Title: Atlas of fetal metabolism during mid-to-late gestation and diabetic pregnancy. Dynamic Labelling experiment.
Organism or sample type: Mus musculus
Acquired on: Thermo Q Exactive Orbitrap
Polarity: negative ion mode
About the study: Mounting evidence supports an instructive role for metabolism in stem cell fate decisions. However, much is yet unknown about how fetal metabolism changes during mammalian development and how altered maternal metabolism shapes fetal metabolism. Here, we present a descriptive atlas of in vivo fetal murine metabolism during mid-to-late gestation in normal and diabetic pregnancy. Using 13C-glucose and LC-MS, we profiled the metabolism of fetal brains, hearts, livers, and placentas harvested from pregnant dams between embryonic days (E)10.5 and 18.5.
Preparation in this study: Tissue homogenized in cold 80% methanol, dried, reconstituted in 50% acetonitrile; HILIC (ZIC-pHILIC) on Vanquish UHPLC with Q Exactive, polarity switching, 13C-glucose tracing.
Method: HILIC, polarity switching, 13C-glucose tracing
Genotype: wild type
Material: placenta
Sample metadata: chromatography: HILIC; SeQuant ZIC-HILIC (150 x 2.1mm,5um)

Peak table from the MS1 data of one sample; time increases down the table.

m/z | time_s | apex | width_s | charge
339.1392 | 372 | 2.0e5 | 12 | -
236.0761 | 372 | 1.5e5 | 9 | -
540.3475 | 372 | 1.3e5 | 12 | -
355.1344 | 372 | 1.2e5 | 12 | -
272.0875 | 372 | 9.9e4 | 21 | -
517.1545 | 372 | 8.6e4 | 12 | -
479.1990 | 372 | 6.9e4 | 12 | -
200.9978 | 372 | 6.3e4 | 23 | -
322.0044 | 372 | 5.3e4 | 24 | -
379.2432 | 372 | 4.2e4 | 12 | -
471.0669 | 375 | 2.1e5 | 12 | -
211.9719 | 375 | 2.1e5 | 15 | -
385.9316 | 375 | 2.1e5 | 12 | -
310.0767 | 375 | 1.3e5 | 15 | -
197.0318 | 375 | 1.2e5 | 17 | -
246.0404 | 377 | 2.2e5 | 12 | -
421.0433 | 377 | 1.6e5 | 12 | -
197.9828 | 377 | 1.2e5 | 12 | -
207.9882 | 377 | 1.0e5 | 15 | -
121.9902 | 377 | 8.6e4 | 12 | -
435.1711 | 377 | 7.4e4 | 15 | -
112.0388 | 377 | 4.7e4 | 68 | -
263.9165 | 381 | 2.2e5 | 18 | -
225.9600 | 381 | 1.9e5 | 15 | -
80.9637 | 381 | 1.7e5 | 28 | -
329.0233 | 381 | 1.4e5 | 15 | -
386.9326 | 381 | 1.4e5 | 12 | -
81.9513 | 381 | 1.3e5 | 12 | -
520.9990 | 381 | 1.2e5 | 15 | -
263.9549 | 381 | 1.2e5 | 15 | -
399.9261 | 381 | 9.5e4 | 12 | -
189.0865 | 381 | 9.4e4 | 15 | -
96.9759 | 381 | 7.9e4 | 281 | -
110.0231 | 381 | 3.6e4 | 67 | -
279.9288 | 383 | 2.3e5 | 18 | -
357.9615 | 383 | 1.9e5 | 12 | -
298.0224 | 383 | 1.7e5 | 12 | -
363.8720 | 383 | 1.5e5 | 15 | -
524.8438 | 383 | 1.5e5 | 12 | -
382.8510 | 383 | 1.2e5 | 15 | -
385.8536 | 383 | 1.2e5 | 15 | -
188.9726 | 383 | 1.2e5 | 15 | -
97.9823 | 387 | 1.7e5 | 62 | -
537.7413 | 387 | 1.5e5 | 12 | -
439.8220 | 387 | 1.5e5 | 18 | -
190.0342 | 387 | 1.2e5 | 67 | -
250.9578 | 387 | 8.1e4 | 13 | -
234.0074 | 387 | 5.4e4 | 16 | -
284.2664 | 387 | 4.9e4 | 141 | -
137.0340 | 390 | 2.1e5 | 26 | -
110.0708 | 390 | 1.8e5 | 13 | -
385.8950 | 390 | 1.5e5 | 26 | -
313.9549 | 390 | 1.4e5 | 10 | -
155.0576 | 390 | 1.3e5 | 13 | -
187.0903 | 390 | 1.3e5 | 16 | -
136.0500 | 390 | 1.2e5 | 23 | -
200.9404 | 390 | 1.1e5 | 72 | -
331.9267 | 390 | 9.1e4 | 16 | -
388.8694 | 390 | 8.3e4 | 13 | -
232.0092 | 390 | 8.2e4 | 26 | -
398.7898 | 390 | 8.2e4 | 32 | -
249.9814 | 390 | 7.6e4 | 29 | -
196.9591 | 390 | 6.5e4 | 13 | -
808.1151 | 390 | 5.3e4 | 22 | -
369.9211 | 390 | 4.0e4 | 26 | -
240.8622 | 390 | 3.8e4 | 13 | -
134.9685 | 390 | 3.6e4 | 23 | -
80.0103 | 390 | 3.1e4 | 32 | -
282.9250 | 393 | 2.3e5 | 13 | -
331.5535 | 393 | 2.2e5 | 13 | -
432.7357 | 393 | 2.2e5 | 32 | -
360.7956 | 393 | 2.0e5 | 35 | -
113.0228 | 393 | 1.9e5 | 56 | -
436.7716 | 393 | 1.8e5 | 29 | -
260.8785 | 393 | 1.7e5 | 35 | -
210.8805 | 393 | 1.6e5 | 38 | -
112.9865 | 393 | 1.5e5 | 19 | -
342.8237 | 393 | 1.3e5 | 35 | -
72.9916 | 393 | 1.3e5 | 13 | -
98.9471 | 393 | 1.3e5 | 32 | -
320.8420 | 393 | 1.3e5 | 32 | -
341.8186 | 393 | 1.1e5 | 38 | -
416.7618 | 393 | 1.1e5 | 32 | -
194.9065 | 393 | 1.0e5 | 53 | -
219.0263 | 393 | 9.8e4 | 13 | -
236.8708 | 393 | 9.4e4 | 13 | -
218.9125 | 393 | 9.2e4 | 35 | -
359.7910 | 393 | 9.1e4 | 29 | -
498.7071 | 393 | 8.6e4 | 29 | -
296.8225 | 393 | 8.5e4 | 29 | -
476.7251 | 393 | 8.5e4 | 29 | -
378.7675 | 393 | 8.0e4 | 29 | -
568.6490 | 393 | 7.9e4 | 26 | -
439.7380 | 393 | 7.9e4 | 29 | -
300.8582 | 393 | 7.7e4 | 35 | -
552.6755 | 393 | 6.9e4 | 29 | -
650.5944 | 393 | 6.7e4 | 13 | -
172.9842 | 393 | 5.8e4 | 13 | -
262.8765 | 393 | 5.4e4 | 13 | -
287.8509 | 393 | 5.3e4 | 32 | -
634.6205 | 393 | 5.0e4 | 13 | -
570.6473 | 393 | 4.7e4 | 23 | -
212.8785 | 393 | 4.3e4 | 29 | -
516.6790 | 393 | 3.9e4 | 16 | -
404.5566 | 393 | 3.3e4 | 22 | -
269.8786 | 393 | 3.0e4 | 32 | -
285.8528 | 396 | 2.3e5 | 35 | -
156.9504 | 396 | 2.1e5 | 75 | -
474.7273 | 396 | 2.0e5 | 32 | -
303.8247 | 396 | 1.9e5 | 35 | -
496.7093 | 396 | 1.9e5 | 29 | -
514.6809 | 396 | 1.6e5 | 26 | -
74.9663 | 396 | 1.3e5 | 56 | -
392.7822 | 396 | 8.9e4 | 26 | -
222.0193 | 396 | 8.8e4 | 53 | -
438.7697 | 396 | 8.6e4 | 26 | -
612.6387 | 396 | 7.5e4 | 23 | -
256.8687 | 396 | 6.7e4 | 26 | -
150.9454 | 396 | 6.3e4 | 47 | -
174.9226 | 396 | 6.1e4 | 35 | -
536.7274 | 396 | 6.0e4 | 26 | -
458.7535 | 396 | 5.9e4 | 29 | -
401.7821 | 396 | 5.9e4 | 29 | -
396.1130 | 396 | 5.6e4 | 29 | -
423.7643 | 396 | 5.2e4 | 29 | -
317.8213 | 396 | 4.9e4 | 32 | -
614.6368 | 396 | 4.9e4 | 23 | -
238.8965 | 396 | 4.8e4 | 29 | -
263.8707 | 396 | 4.5e4 | 23 | -
320.8211 | 396 | 4.5e4 | 29 | -
200.9077 | 396 | 4.4e4 | 23 | -
182.9088 | 396 | 4.3e4 | 16 | -
652.5933 | 396 | 4.3e4 | 19 | -
253.0553 | 396 | 4.2e4 | 13 | -
596.6647 | 396 | 4.0e4 | 19 | -
554.6734 | 396 | 3.9e4 | 13 | -
266.0095 | 396 | 3.8e4 | 29 | -
441.7359 | 396 | 3.6e4 | 16 | -
157.0853 | 396 | 3.4e4 | 23 | -
359.9311 | 396 | 3.3e4 | 13 | -
559.8768 | 399 | 2.3e5 | 13 | -
351.0706 | 399 | 1.5e5 | 13 | -
461.9187 | 399 | 1.4e5 | 16 | -
159.0283 | 399 | 1.3e5 | 10 | -
219.8808 | 399 | 1.2e5 | 41 | -
140.9379 | 399 | 9.0e4 | 44 | -
236.8502 | 399 | 6.9e4 | 19 | -
116.9623 | 399 | 6.2e4 | 62 | -
310.8368 | 399 | 5.4e4 | 23 | -
480.7353 | 399 | 4.8e4 | 29 | -
125.9584 | 399 | 4.2e4 | 19 | -
434.7340 | 399 | 4.1e4 | 23 | -
100.9631 | 399 | 3.5e4 | 32 | -
343.8167 | 399 | 3.4e4 | 19 | -
119.0001 | 403 | 2.2e5 | 65 | -
362.8792 | 403 | 1.6e5 | 10 | -
403.5536 | 403 | 1.6e5 | 26 | -
290.9392 | 403 | 1.5e5 | 13 | -
308.9108 | 403 | 1.4e5 | 10 | -
183.0395 | 403 | 1.3e5 | 10 | -
153.0265 | 403 | 1.3e5 | 13 | -
170.9987 | 403 | 1.3e5 | 10 | -
111.0184 | 403 | 1.1e5 | 31 | -
208.9932 | 403 | 1.1e5 | 13 | -
226.9653 | 403 | 9.6e4 | 10 | -
195.0401 | 403 | 8.2e4 | 13 | -
161.9558 | 403 | 8.1e4 | 62 | -
270.8475 | 403 | 7.0e4 | 35 | -
95.0235 | 403 | 6.5e4 | 22 | -
209.0652 | 403 | 6.3e4 | 26 | -
274.1763 | 403 | 6.0e4 | 19 | -
96.9875 | 403 | 4.8e4 | 56 | -
353.0577 | 403 | 4.7e4 | 25 | -
303.9652 | 403 | 3.7e4 | 23 | -
700.0546 | 406 | 2.1e5 | 16 | -
329.0856 | 406 | 2.1e5 | 9 | -
217.0816 | 406 | 2.0e5 | 19 | -
165.0177 | 406 | 2.0e5 | 16 | -
360.9209 | 406 | 1.8e5 | 16 | -
146.0574 | 406 | 1.7e5 | 25 | -
367.0408 | 406 | 1.7e5 | 9 | -
245.0169 | 406 | 1.7e5 | 19 | -
165.9896 | 406 | 1.4e5 | 16 | -
420.8844 | 406 | 1.2e5 | 13 | -
793.9768 | 406 | 1.2e5 | 16 | -
149.0438 | 406 | 1.2e5 | 19 | -
385.1444 | 406 | 1.1e5 | 9 | -
442.8658 | 406 | 1.1e5 | 13 | -
378.8921 | 406 | 1.1e5 | 13 | -
149.0737 | 406 | 1.0e5 | 25 | -
282.9729 | 406 | 1.0e5 | 16 | -
101.0705 | 406 | 9.9e4 | 25 | -
738.0096 | 406 | 8.3e4 | 13 | -
727.0660 | 406 | 8.0e4 | 13 | -
107.0236 | 406 | 7.3e4 | 41 | -
199.9073 | 406 | 7.2e4 | 47 | -
203.9069 | 406 | 6.4e4 | 44 | -
116.9537 | 406 | 5.5e4 | 44 | -
230.0061 | 406 | 5.4e4 | 13 | -
184.0128 | 406 | 5.1e4 | 19 | -
305.9179 | 406 | 4.6e4 | 13 | -
97.0392 | 406 | 3.9e4 | 13 | -
188.9014 | 406 | 3.6e4 | 32 | -
119.0333 | 409 | 1.0e5 | 47 | -
217.1180 | 409 | 8.3e4 | 22 | -
145.0497 | 409 | 6.3e4 | 35 | -
102.0626 | 409 | 3.1e4 | 32 | -
163.9773 | 412 | 1.3e5 | 15 | -
145.0541 | 412 | 9.7e4 | 25 | -
207.9674 | 412 | 8.5e4 | 15 | -
310.1131 | 412 | 6.1e4 | 12 | -
110.0067 | 412 | 5.7e4 | 15 | -
292.0363 | 412 | 4.3e4 | 12 | -
144.0650 | 415 | 9.3e4 | 16 | -
215.0312 | 415 | 5.2e4 | 15 | -
145.0680 | 415 | 5.1e4 | 22 | -
412.0295 | 418 | 2.0e5 | 12 | -
471.1027 | 418 | 1.6e5 | 15 | -
459.8240 | 418 | 1.3e5 | 12 | -
288.0746 | 418 | 1.2e5 | 25 | -
365.1335 | 418 | 7.9e4 | 25 | -
289.0780 | 418 | 4.3e4 | 19 | -
267.9620 | 418 | 4.2e4 | 15 | -
325.1236 | 421 | 2.3e5 | 28 | -
349.0642 | 421 | 1.8e5 | 15 | -
368.0248 | 421 | 1.6e5 | 12 | -
150.0577 | 421 | 1.5e5 | 12 | -
390.9807 | 421 | 1.5e5 | 25 | -
331.1439 | 421 | 1.2e5 | 28 | -
279.9019 | 421 | 4.8e4 | 28 | -
328.1336 | 421 | 4.3e4 | 22 | -
190.9501 | 424 | 2.2e5 | 19 | -
260.0222 | 424 | 2.1e5 | 13 | -
321.1288 | 424 | 1.6e5 | 21 | -
270.9615 | 424 | 1.6e5 | 21 | -
222.9764 | 424 | 1.1e5 | 19 | -
326.1272 | 424 | 1.1e5 | 25 | -
296.0364 | 424 | 1.0e5 | 21 | -
308.9174 | 424 | 1.0e5 | 19 | -
402.1626 | 424 | 9.7e4 | 12 | -
211.0810 | 424 | 7.6e4 | 16 | -
327.1304 | 424 | 7.5e4 | 22 | -
355.0315 | 424 | 6.9e4 | 12 | -
298.1125 | 424 | 6.2e4 | 19 | -
143.0334 | 424 | 6.0e4 | 53 | -
456.0062 | 424 | 5.9e4 | 16 | -
384.8285 | 424 | 3.5e4 | 16 | -
234.9765 | 427 | 2.2e5 | 19 | -
186.0269 | 427 | 1.9e5 | 21 | -
247.0922 | 427 | 1.8e5 | 13 | -
168.9529 | 427 | 1.6e5 | 25 | -
225.9812 | 427 | 1.6e5 | 18 | -
361.8950 | 427 | 1.5e5 | 18 | -
328.8624 | 427 | 1.2e5 | 19 | -
181.0256 | 427 | 1.2e5 | 21 | -
373.1232 | 427 | 1.2e5 | 25 | -
290.9068 | 427 | 1.1e5 | 19 | -
405.8843 | 427 | 1.1e5 | 18 | -
367.1031 | 427 | 1.1e5 | 25 | -
356.0502 | 427 | 1.0e5 | 16 | -
264.9276 | 427 | 9.1e4 | 19 | -
118.0396 | 427 | 8.9e4 | 37 | -
124.9994 | 427 | 8.8e4 | 16 | -
345.9211 | 427 | 8.7e4 | 15 | -
346.8726 | 427 | 7.6e4 | 19 | -
367.9286 | 427 | 7.6e4 | 13 | -
252.9508 | 427 | 7.3e4 | 16 | -
359.9752 | 427 | 7.1e4 | 13 | -
230.9428 | 427 | 6.9e4 | 16 | -
174.9762 | 427 | 6.8e4 | 16 | -
294.0947 | 427 | 6.7e4 | 22 | -
180.0580 | 427 | 6.3e4 | 34 | -
443.8393 | 427 | 6.1e4 | 12 | -
341.1483 | 427 | 5.7e4 | 12 | -
344.8740 | 427 | 5.7e4 | 12 | -
368.1064 | 427 | 5.6e4 | 25 | -
302.0995 | 427 | 5.4e4 | 13 | -
427.8661 | 427 | 5.1e4 | 12 | -
269.9711 | 427 | 5.0e4 | 15 | -
167.0098 | 427 | 5.0e4 | 16 | -
130.9969 | 427 | 4.8e4 | 21 | -
369.1099 | 427 | 3.6e4 | 22 | -
370.1133 | 427 | 3.6e4 | 19 | -
178.9501 | 427 | 3.5e4 | 16 | -
176.9344 | 427 | 3.3e4 | 37 | -
224.9728 | 431 | 2.2e5 | 18 | -
124.0085 | 431 | 2.1e5 | 15 | -
469.0869 | 431 | 1.9e5 | 15 | -
286.8520 | 431 | 1.6e5 | 12 | -
310.1243 | 431 | 1.5e5 | 15 | -
169.0061 | 431 | 1.4e5 | 18 | -
204.9061 | 431 | 1.4e5 | 12 | -
185.0747 | 431 | 1.1e5 | 34 | -
328.0360 | 431 | 8.8e4 | 15 | -
316.1444 | 431 | 8.6e4 | 12 | -
262.9288 | 431 | 8.6e4 | 18 | -
493.1165 | 431 | 8.2e4 | 12 | -
410.0142 | 431 | 8.0e4 | 9 | -
273.0597 | 431 | 6.8e4 | 18 | -
266.0359 | 431 | 6.8e4 | 12 | -
286.1041 | 431 | 6.6e4 | 22 | -
209.0288 | 431 | 6.6e4 | 21 | -
270.8782 | 431 | 6.3e4 | 9 | -
166.9501 | 431 | 6.1e4 | 18 | -
100.0012 | 431 | 5.1e4 | 12 | -
137.9877 | 431 | 4.3e4 | 15 | -
181.0611 | 431 | 4.3e4 | 31 | -
246.9548 | 431 | 4.1e4 | 12 | -
228.9743 | 431 | 4.0e4 | 24 | -
292.0790 | 434 | 1.5e5 | 15 | -
290.1176 | 434 | 1.4e5 | 25 | -
285.1008 | 434 | 1.0e5 | 25 | -
187.1073 | 434 | 8.0e4 | 18 | -
213.0155 | 434 | 3.9e4 | 21 | -
294.0499 | 434 | 3.8e4 | 12 | -
226.0585 | 434 | 3.1e4 | 15 | -
209.9772 | 437 | 2.1e5 | 12 | -
198.0159 | 437 | 2.0e5 | 12 | -
307.1133 | 437 | 1.9e5 | 34 | -
188.1025 | 437 | 1.8e5 | 21 | -
183.0395 | 437 | 1.4e5 | 15 | -
291.9230 | 437 | 1.4e5 | 12 | -
145.0966 | 437 | 1.2e5 | 21 | -
250.0482 | 437 | 9.8e4 | 12 | -
142.0494 | 437 | 9.6e4 | 15 | -
169.0602 | 437 | 8.7e4 | 15 | -
363.8629 | 437 | 6.9e4 | 18 | -
172.9946 | 437 | 5.9e4 | 18 | -
307.0785 | 437 | 5.6e4 | 15 | -
309.8950 | 437 | 5.0e4 | 18 | -
213.0501 | 437 | 4.5e4 | 12 | -
159.0283 | 437 | 4.2e4 | 12 | -
133.0257 | 437 | 3.8e4 | 28 | -
275.9798 | 440 | 1.9e5 | 24 | -
272.0529 | 440 | 1.9e5 | 12 | -
196.9243 | 440 | 1.5e5 | 28 | -
264.1077 | 440 | 1.2e5 | 27 | -
156.0285 | 440 | 1.2e5 | 9 | -
317.0376 | 440 | 1.0e5 | 12 | -
183.0606 | 440 | 1.0e5 | 31 | -
283.1035 | 440 | 6.9e4 | 12 | -
196.0212 | 440 | 6.8e4 | 19 | -
132.0239 | 440 | 6.7e4 | 12 | -
202.1182 | 440 | 4.6e4 | 12 | -
144.0649 | 440 | 3.7e4 | 15 | -
99.0436 | 440 | 3.5e4 | 61 | -
343.9094 | 440 | 3.3e4 | 22 | -
223.9927 | 443 | 1.8e5 | 15 | -
247.0324 | 443 | 1.7e5 | 12 | -
305.9385 | 443 | 1.4e5 | 12 | -
343.0894 | 443 | 1.2e5 | 12 | -
225.0979 | 443 | 1.2e5 | 18 | -
231.0582 | 443 | 1.1e5 | 12 | -
367.0659 | 443 | 9.8e4 | 12 | -
203.9901 | 443 | 9.1e4 | 15 | -
72.0076 | 443 | 8.6e4 | 37 | -
170.0330 | 443 | 7.2e4 | 12 | -
260.8963 | 443 | 4.7e4 | 24 | -
152.9344 | 443 | 4.4e4 | 28 | -
141.9896 | 443 | 4.2e4 | 12 | -
144.0262 | 443 | 3.8e4 | 12 | -
298.0224 | 446 | 2.2e5 | 15 | -
310.9927 | 446 | 1.7e5 | 12 | -
382.0986 | 446 | 1.5e5 | 12 | -
236.0292 | 446 | 1.2e5 | 19 | -
160.0001 | 446 | 1.1e5 | 18 | -
316.0328 | 446 | 7.8e4 | 15 | -
131.0333 | 446 | 7.5e4 | 28 | -
307.9696 | 446 | 6.3e4 | 25 | -
254.0013 | 446 | 3.5e4 | 21 | -
295.0186 | 446 | 3.3e4 | 36 | -
291.9957 | 446 | 2.9e4 | 12 | -
115.0489 | 449 | 1.7e5 | 16 | -
190.0164 | 449 | 1.0e5 | 16 | -
140.0102 | 449 | 7.0e4 | 28 | -
144.0762 | 449 | 6.2e4 | 15 | -
252.0379 | 449 | 5.6e4 | 25 | -
227.9723 | 449 | 5.3e4 | 12 | -
423.0279 | 449 | 5.1e4 | 31 | -
301.9644 | 449 | 3.0e4 | 31 | -
84.0439 | 449 | 2.0e4 | 12 | -
341.8189 | 449 | 2.0e4 | 19 | -
250.0919 | 452 | 3.7e4 | 19 | -
480.7353 | 452 | 3.3e4 | 32 | -
192.9894 | 452 | 3.2e4 | 19 | -
327.9357 | 452 | 2.7e4 | 31 | -
158.0919 | 452 | 2.7e4 | 13 | -
145.0499 | 452 | 2.5e4 | 53 | -
184.0608 | 452 | 2.1e4 | 49 | -
125.9582 | 452 | 1.8e4 | 16 | -
168.0415 | 455 | 1.4e5 | 31 | -
152.0102 | 455 | 1.4e5 | 31 | -
95.9602 | 455 | 9.6e4 | 31 | -
260.0059 | 455 | 9.2e4 | 31 | -
229.0815 | 455 | 5.7e4 | 29 | -
118.9500 | 455 | 4.7e4 | 34 | -
306.0484 | 455 | 3.6e4 | 13 | -
180.9503 | 455 | 3.5e4 | 25 | -
280.0343 | 455 | 3.2e4 | 19 | -
148.0598 | 455 | 3.0e4 | 16 | -
